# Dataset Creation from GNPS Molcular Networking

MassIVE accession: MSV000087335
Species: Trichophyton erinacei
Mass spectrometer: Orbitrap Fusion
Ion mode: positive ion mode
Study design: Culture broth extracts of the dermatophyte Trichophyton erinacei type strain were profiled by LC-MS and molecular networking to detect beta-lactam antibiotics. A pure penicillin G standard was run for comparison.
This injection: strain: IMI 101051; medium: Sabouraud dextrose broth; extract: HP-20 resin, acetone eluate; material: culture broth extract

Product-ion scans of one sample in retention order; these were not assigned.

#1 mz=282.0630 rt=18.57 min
151.974(10),180.048(8),224.084(70),225.070(45),226.069(13),236.041(13),252.016(21),253.017(100),254.012(91),255.013(14)

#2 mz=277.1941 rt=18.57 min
175.161(24),221.120(58),224.113(29),225.075(21),231.160(31),241.180(40),249.190(46),253.056(59),254.034(33),259.201(100)

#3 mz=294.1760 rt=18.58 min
181.039(6),209.100(100),210.027(14),227.152(11),265.159(4),277.102(5)

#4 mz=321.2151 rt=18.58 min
193.107(10),235.190(9),247.238(10),265.178(17),277.209(13),285.127(15),293.164(21),294.091(25),303.192(100),304.123(21)

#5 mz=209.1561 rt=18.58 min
181.047(100),181.977(11),199.107(23)

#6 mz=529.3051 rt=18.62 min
439.271(7),456.271(6),457.371(32),474.369(7),475.323(86),492.393(32),493.339(100),510.383(29),511.351(45),512.316(16)

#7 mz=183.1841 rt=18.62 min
70.050(5),127.108(13),138.147(95),139.077(8),155.160(100),156.144(9)

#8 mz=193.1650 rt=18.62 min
70.054(17),105.050(21),107.126(25),133.081(13),135.072(13),137.056(13),151.114(24),165.111(19),166.111(18),175.126(100)

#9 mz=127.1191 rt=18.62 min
70.036(11),70.989(11),82.073(42),98.038(6),99.110(100)

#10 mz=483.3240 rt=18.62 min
175.098(100),233.142(89),251.208(23),291.172(44),309.176(37),349.171(20),367.220(16),425.299(33),464.231(19),465.273(18)

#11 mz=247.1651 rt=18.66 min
145.095(6),149.098(6),159.093(14),161.133(42),173.101(7),175.203(7),187.157(12),219.119(16),228.286(6),229.190(100)

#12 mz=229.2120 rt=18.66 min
121.136(17),131.080(16),133.117(21),135.114(16),145.118(32),147.189(27),159.066(80),173.211(100),187.154(80),201.201(18)

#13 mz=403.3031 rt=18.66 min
275.182(29),347.298(22),356.288(65),357.246(24),367.290(22),374.215(20),375.211(29),384.251(33),385.298(100),386.249(30)

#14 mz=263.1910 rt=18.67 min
121.057(46),155.064(23),175.131(14),177.090(18),203.163(14),217.271(24),227.159(21),234.106(15),235.170(33),245.213(100)

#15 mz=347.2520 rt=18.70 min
175.030(4),195.113(24),195.979(8),209.151(94),210.133(18),291.258(5),302.236(4),329.228(100),330.167(17)

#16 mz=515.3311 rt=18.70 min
329.263(23),343.239(100),344.179(29),347.251(8),461.238(4),479.286(16),487.127(9),488.190(7),497.263(72),498.281(37)

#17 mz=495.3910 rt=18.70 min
211.166(5),212.114(4),248.153(7),265.182(5),266.278(6),267.046(6),441.400(13),459.304(20),477.323(100),478.064(9)

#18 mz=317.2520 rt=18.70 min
162.065(17),177.149(17),208.995(13),227.965(15),236.770(17),246.999(14),253.997(17),274.039(14),287.058(22),299.043(100)

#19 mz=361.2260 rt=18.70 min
247.126(10),287.200(18),315.204(6),317.252(100),318.172(24),332.260(8),333.123(20),342.264(24),343.179(28),344.113(25)

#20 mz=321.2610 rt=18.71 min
175.155(7),193.147(11),235.119(24),247.200(7),265.162(8),277.248(7),285.184(19),293.205(9),303.218(100),304.217(8)

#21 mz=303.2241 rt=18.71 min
175.131(12),189.151(12),191.154(12),215.165(11),217.160(12),229.210(26),243.215(21),247.137(10),267.229(18),285.159(100)

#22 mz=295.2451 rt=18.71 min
109.077(12),177.146(7),191.167(8),197.198(10),203.169(6),209.057(46),210.141(14),223.036(10),259.247(48),277.259(100)

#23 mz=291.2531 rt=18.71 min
127.088(8),187.113(13),201.106(7),203.179(9),205.185(16),255.229(29),263.123(37),264.148(30),273.237(100),274.182(10)

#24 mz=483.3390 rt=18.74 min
175.072(79),233.176(100),251.150(20),291.188(64),309.237(39),349.201(15),367.250(18),407.162(7),425.324(36),465.216(12)

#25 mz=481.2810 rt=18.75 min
324.227(33),352.116(26),405.248(14),435.249(24),436.166(19),453.163(38),454.234(21),462.324(47),463.228(100),464.168(32)

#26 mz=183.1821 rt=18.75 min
127.125(14),138.150(99),139.120(9),155.113(100),156.089(10)

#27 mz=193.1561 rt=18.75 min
70.044(35),105.102(25),107.075(32),121.147(27),133.153(18),151.037(14),165.092(31),166.172(33),175.204(100),179.064(17)

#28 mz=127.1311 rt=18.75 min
70.088(13),70.999(6),82.070(41),99.038(100),100.110(4)

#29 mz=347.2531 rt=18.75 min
203.186(14),243.156(8),261.101(14),263.136(14),293.237(12),301.197(8),311.281(28),319.266(9),329.213(100),330.128(12)

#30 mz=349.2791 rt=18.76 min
115.097(8),117.126(10),157.061(100),175.107(21),215.086(25),233.158(15),291.188(6),312.182(7),320.127(6),330.251(35)

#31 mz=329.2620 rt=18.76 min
159.103(17),187.206(24),203.179(14),215.203(13),229.188(19),269.247(18),287.148(13),293.272(30),311.293(100),312.222(20)

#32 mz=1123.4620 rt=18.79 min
488.224(28),523.270(38),573.312(26),601.266(97),812.306(20),840.297(68),953.449(55),954.467(22),1010.420(100),1011.454(43)

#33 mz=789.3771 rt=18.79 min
488.255(5),573.317(22),574.205(10),601.275(100),602.333(18),771.285(5)

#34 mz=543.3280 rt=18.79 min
347.230(6),365.052(8),471.440(21),489.315(71),490.075(11),507.333(68),508.091(8),523.954(11),525.332(100),526.456(6)

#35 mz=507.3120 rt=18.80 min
323.122(10),347.235(4),365.279(3),417.154(4),453.293(33),470.516(8),471.280(51),480.121(6),488.343(17),489.390(100)

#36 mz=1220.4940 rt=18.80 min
549.276(40),601.285(84),602.114(20),620.431(100),621.435(27),937.385(23),1050.255(54),1051.340(21),1107.501(78),1108.464(41)

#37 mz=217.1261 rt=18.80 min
69.978(35),120.105(22),172.122(100),173.113(8),188.198(3),189.132(23),199.116(6)

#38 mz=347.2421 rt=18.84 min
209.124(100),210.083(14),291.236(14),329.314(43),330.198(5)

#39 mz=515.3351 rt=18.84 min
329.246(77),330.137(20),343.185(57),344.035(11),361.220(39),461.111(15),479.171(17),487.138(14),497.322(100),498.378(37)

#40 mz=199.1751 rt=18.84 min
86.043(100),87.052(5),136.103(65),137.044(5),143.091(14),153.104(44),154.126(23),171.129(26),172.070(5),181.177(22)

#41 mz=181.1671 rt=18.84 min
68.008(4),69.940(13),113.060(16),124.105(3),136.170(11),153.137(100),154.096(9)

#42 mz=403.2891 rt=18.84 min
319.166(15),333.296(20),356.262(21),367.277(31),374.245(16),375.217(23),376.107(15),384.276(31),385.242(100),386.239(29)

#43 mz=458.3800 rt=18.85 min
354.206(4),372.327(12),404.354(4),422.320(23),423.249(4),439.689(4),440.324(100),441.285(21)

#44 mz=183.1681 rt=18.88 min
127.086(12),138.182(96),139.115(7),155.074(100),156.109(8)

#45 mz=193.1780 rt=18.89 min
69.997(25),105.071(29),107.089(27),133.122(10),151.059(18),152.086(14),165.118(18),166.166(19),175.166(100),179.062(10)

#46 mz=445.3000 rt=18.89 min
283.160(14),303.317(17),315.333(15),373.321(15),391.334(45),392.318(14),409.315(56),427.268(100),428.273(23),429.041(21)

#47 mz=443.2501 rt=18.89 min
313.103(11),331.042(6),369.380(6),397.219(8),398.341(13),399.289(6),407.334(14),415.182(12),425.288(100),426.268(32)

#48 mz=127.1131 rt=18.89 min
69.973(16),71.044(15),82.085(41),99.104(100)

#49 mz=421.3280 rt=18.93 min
183.107(11),253.135(11),281.237(29),335.322(23),339.190(19),365.313(31),379.320(25),393.203(11),403.329(100),404.244(18)

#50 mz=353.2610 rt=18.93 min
127.124(23),199.155(19),213.172(55),227.066(17),251.153(14),255.068(14),267.251(88),306.180(14),324.079(31),335.263(100)

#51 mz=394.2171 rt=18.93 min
308.079(40),309.133(100),310.067(18),326.082(76),326.994(11),335.221(3),338.090(12),375.374(4),376.106(15),377.155(6)

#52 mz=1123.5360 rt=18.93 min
488.270(25),573.313(29),601.268(76),602.274(20),812.251(20),840.338(50),953.399(57),954.320(27),1010.385(100),1011.348(41)

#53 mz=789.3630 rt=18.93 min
431.156(5),488.206(7),489.207(3),573.318(21),574.338(11),601.350(100),602.295(28)

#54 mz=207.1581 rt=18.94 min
150.159(13),161.128(12),161.901(12),164.062(100),165.124(32),178.014(20),179.006(17),180.051(28),189.093(36),207.154(28)

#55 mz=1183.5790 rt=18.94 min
769.352(24),882.405(22),995.483(21),1013.563(13),1052.413(14),1070.452(18),1155.549(34),1156.468(14),1165.565(100),1166.591(65)

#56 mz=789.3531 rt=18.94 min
319.300(3),488.170(6),573.343(22),574.138(7),601.322(100),602.302(26)

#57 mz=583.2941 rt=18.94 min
452.245(9),454.350(13),469.146(29),470.281(16),520.242(14),537.229(18),538.245(14),555.311(42),556.428(11),565.319(100)

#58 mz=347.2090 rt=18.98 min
209.113(11),251.132(11),291.180(100),292.191(11),329.201(18),330.283(6)

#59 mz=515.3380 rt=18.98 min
277.079(7),329.271(18),343.248(47),344.200(16),347.308(9),361.206(10),487.148(10),496.243(8),497.323(100),498.301(53)

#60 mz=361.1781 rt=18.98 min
194.071(17),209.074(44),209.830(3),220.136(4),255.911(7),277.113(100),277.905(17),343.308(21),343.969(4)

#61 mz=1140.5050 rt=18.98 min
460.234(13),488.232(37),540.331(28),573.280(28),601.335(100),602.272(22),857.286(34),970.314(41),1027.340(63),1028.408(23)

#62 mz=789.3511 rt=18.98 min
403.226(3),431.237(4),488.173(6),573.290(27),574.233(8),601.318(100),602.322(25),771.300(3)

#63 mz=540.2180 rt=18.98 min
412.218(14),469.186(100),470.205(13)

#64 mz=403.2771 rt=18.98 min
319.202(32),347.287(22),356.190(28),361.266(23),367.279(21),375.180(22),376.150(65),384.211(40),385.249(100),386.139(41)

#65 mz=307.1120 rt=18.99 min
195.125(5),237.080(5),263.051(5),265.102(6),277.025(100),278.015(7),279.042(10),289.190(38),290.082(6),291.112(5)

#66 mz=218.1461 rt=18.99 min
147.096(22),159.105(18),161.107(22),172.070(100),173.099(21),175.127(25),189.195(22),190.142(63),199.157(24),200.077(25)

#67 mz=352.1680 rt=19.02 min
266.058(71),267.059(100),268.008(15),284.114(53),285.121(27),322.140(9),334.134(9)

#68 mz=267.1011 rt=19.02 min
195.057(8),210.054(16),211.046(9),237.064(4),238.173(9),239.094(100),240.077(12),257.069(20),258.073(4)

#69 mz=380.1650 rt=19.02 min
333.282(3),334.135(100),335.137(29),351.136(3),352.141(29),353.149(6),361.211(13),362.110(9)

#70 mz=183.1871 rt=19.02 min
70.044(5),127.124(13),139.108(9),155.161(100),156.135(10)

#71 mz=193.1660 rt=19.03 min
69.995(29),105.081(48),107.095(25),133.054(19),135.070(14),151.081(18),152.116(21),165.133(29),166.163(29),175.139(100)

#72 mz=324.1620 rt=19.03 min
211.044(3),239.119(100),240.090(17),256.072(38),257.054(24),258.055(3),268.082(8),306.180(9)

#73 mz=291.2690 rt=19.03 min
155.065(11),159.045(8),187.129(14),199.206(10),201.102(7),205.194(18),255.211(32),263.138(12),264.088(11),273.227(100)

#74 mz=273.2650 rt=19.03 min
145.089(11),159.037(11),175.114(16),185.175(10),187.190(74),199.170(19),201.157(20),213.144(25),255.175(100),256.212(14)

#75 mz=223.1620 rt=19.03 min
95.098(5),109.110(18),151.113(24),161.035(7),163.139(7),167.197(6),177.208(25),187.159(44),195.122(6),205.195(100)

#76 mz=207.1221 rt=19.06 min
149.037(12),164.091(100),165.109(11),166.079(10),178.021(18),179.135(32),180.092(19),188.058(9),189.221(19),190.113(13)

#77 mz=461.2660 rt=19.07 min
165.035(19),263.175(71),289.196(14),307.206(100),308.166(20),415.280(37),416.256(13),433.268(19),443.276(50),444.230(18)

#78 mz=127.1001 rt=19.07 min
70.011(12),71.046(7),82.061(38),99.124(100)

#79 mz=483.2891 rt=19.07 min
175.074(15),233.128(21),423.225(14),436.181(17),447.228(13),454.119(14),455.181(12),464.265(27),465.266(100),466.209(13)

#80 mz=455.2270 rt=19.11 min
241.103(23),254.112(91),322.174(22),369.135(30),387.156(100),388.117(23),399.151(67),427.192(36),437.178(94),438.150(28)

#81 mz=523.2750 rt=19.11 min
309.170(23),322.155(51),454.162(11),455.195(92),456.168(23),467.223(100),468.196(27),495.256(12),505.246(24),506.248(11)

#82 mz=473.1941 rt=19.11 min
327.178(12),387.159(11),399.150(4),403.178(3),404.193(3),405.157(6),417.163(5),455.234(100),456.242(23)

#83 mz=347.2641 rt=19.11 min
209.193(31),251.162(45),252.202(13),291.231(100),292.142(25),329.236(8)

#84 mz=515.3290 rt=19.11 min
263.276(6),277.133(9),329.377(8),361.395(7),426.219(4),470.449(5),487.997(5),496.237(10),497.372(100),498.228(24)

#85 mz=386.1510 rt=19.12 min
340.124(75),341.101(23),358.137(100),359.088(29)

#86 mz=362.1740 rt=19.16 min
263.057(6),291.101(100),292.073(21),309.110(11),344.164(7)

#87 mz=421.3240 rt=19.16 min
213.106(17),279.159(11),281.172(26),323.252(12),335.223(37),365.261(11),379.271(16),393.230(13),403.278(100),404.302(19)

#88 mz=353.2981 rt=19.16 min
145.166(19),199.207(20),211.127(26),213.122(60),227.139(33),253.224(19),267.164(100),279.295(29),325.176(26),335.305(93)

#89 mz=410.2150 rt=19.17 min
279.028(75),279.960(17),364.173(44),365.120(21),366.121(20),367.150(20),382.188(38),383.070(17),392.307(100),393.223(60)

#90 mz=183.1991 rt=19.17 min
70.015(8),127.107(17),138.178(100),139.171(8),155.154(100),156.141(13)

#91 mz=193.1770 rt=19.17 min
70.029(37),105.115(32),107.085(37),119.117(16),138.082(18),152.070(25),164.131(14),165.157(28),166.113(28),175.150(100)

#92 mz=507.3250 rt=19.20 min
211.140(9),227.125(3),239.205(5),323.188(7),435.255(4),453.289(16),471.347(46),488.454(5),489.334(100),490.316(4)

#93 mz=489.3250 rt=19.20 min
193.137(4),211.091(5),221.143(6),385.238(3),403.271(5),435.347(12),453.372(38),470.545(3),471.320(100),472.377(4)

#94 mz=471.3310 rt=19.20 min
211.192(9),299.140(5),301.179(6),329.195(5),385.279(14),417.374(5),435.359(33),436.192(6),453.293(100),454.282(25)

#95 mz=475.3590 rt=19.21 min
371.193(4),420.341(3),421.350(17),438.335(6),439.359(41),440.357(7),456.350(17),457.327(100),458.315(13)

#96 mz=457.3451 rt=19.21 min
211.189(3),217.209(3),353.244(8),371.263(11),372.401(4),421.316(24),422.302(3),438.288(13),439.343(100),440.280(13)

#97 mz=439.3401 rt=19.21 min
201.213(18),253.134(8),269.268(15),299.275(8),335.283(6),353.242(25),403.221(8),420.303(18),421.328(100),422.308(15)

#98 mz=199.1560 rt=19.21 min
67.928(5),86.071(100),136.113(69),143.015(15),153.127(50),154.066(27),170.118(5),171.132(35),172.189(5),181.095(25)

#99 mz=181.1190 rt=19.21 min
68.021(5),86.093(44),113.057(10),153.123(100),154.074(4),165.050(3)

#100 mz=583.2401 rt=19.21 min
451.177(6),505.215(4),510.216(14),511.214(8),523.247(21),524.230(100),525.184(42),526.139(4),565.234(28),566.226(15)

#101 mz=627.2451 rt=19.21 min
524.142(5),567.247(3),568.254(17),569.203(12),583.274(100),584.274(69),585.286(4),609.262(29),610.263(19),627.249(32)

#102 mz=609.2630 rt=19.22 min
536.201(18),537.223(18),549.255(26),550.228(100),551.243(40),555.215(26),565.209(41),566.194(16),591.206(38),592.221(19)

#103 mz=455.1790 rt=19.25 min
254.140(94),322.159(22),369.191(37),387.162(100),388.128(23),399.117(66),400.164(20),427.207(32),437.174(93),438.199(30)

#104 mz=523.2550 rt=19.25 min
309.168(19),322.188(48),454.165(10),455.180(100),456.198(20),467.160(96),468.168(33),495.244(13),505.174(32),506.250(13)

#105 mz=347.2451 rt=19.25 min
209.134(9),251.172(23),252.237(6),291.212(100),292.182(15),329.318(12)

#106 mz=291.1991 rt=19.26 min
187.170(24),201.238(8),203.177(8),205.179(10),213.209(7),217.218(12),255.212(28),263.156(19),264.096(7),273.199(100)

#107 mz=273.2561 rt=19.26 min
159.064(10),175.203(14),185.227(12),187.177(71),199.161(10),201.161(22),213.151(15),217.155(11),255.229(100),256.233(12)

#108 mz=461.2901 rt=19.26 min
165.095(25),263.233(11),275.198(10),277.198(59),293.198(100),294.198(11),307.212(10),415.275(29),433.311(29),443.313(51)

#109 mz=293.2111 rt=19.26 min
137.959(3),196.070(4),208.191(100),209.209(4),220.126(14),238.053(4),247.156(8),250.001(4),275.132(82),276.144(28)

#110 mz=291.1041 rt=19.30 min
263.079(100),264.103(11),281.147(21)

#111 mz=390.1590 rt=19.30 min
247.057(100),248.048(19),275.044(6),291.106(10),345.125(6),347.102(5),362.097(10),371.317(8),372.236(9),373.086(9)

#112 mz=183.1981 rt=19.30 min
70.041(7),127.090(16),139.153(8),155.128(100),156.098(9)

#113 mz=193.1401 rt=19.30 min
70.042(26),105.093(25),107.091(22),133.067(18),151.073(13),152.086(22),164.067(13),165.089(33),166.180(28),175.160(100)

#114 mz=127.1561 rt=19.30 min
70.018(34),71.025(15),82.069(100),83.093(8),98.109(9),100.044(17)

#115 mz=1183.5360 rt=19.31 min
769.310(42),882.493(22),995.404(14),1013.400(18),1052.492(16),1070.436(14),1155.603(41),1156.581(13),1165.520(100),1166.546(32)

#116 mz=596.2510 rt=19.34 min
523.220(68),524.210(21),536.238(12),537.226(100),538.182(31),551.259(21),552.240(12),578.242(4),581.223(15),582.262(5)

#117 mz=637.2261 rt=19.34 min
565.257(24),577.205(34),578.240(39),582.217(19),583.178(100),584.194(40),595.261(38),596.227(36),609.212(12),619.185(10)

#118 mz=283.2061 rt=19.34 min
199.183(35),213.215(37),223.220(27),227.144(45),239.148(56),240.136(22),241.168(57),255.148(73),265.144(100),266.081(51)
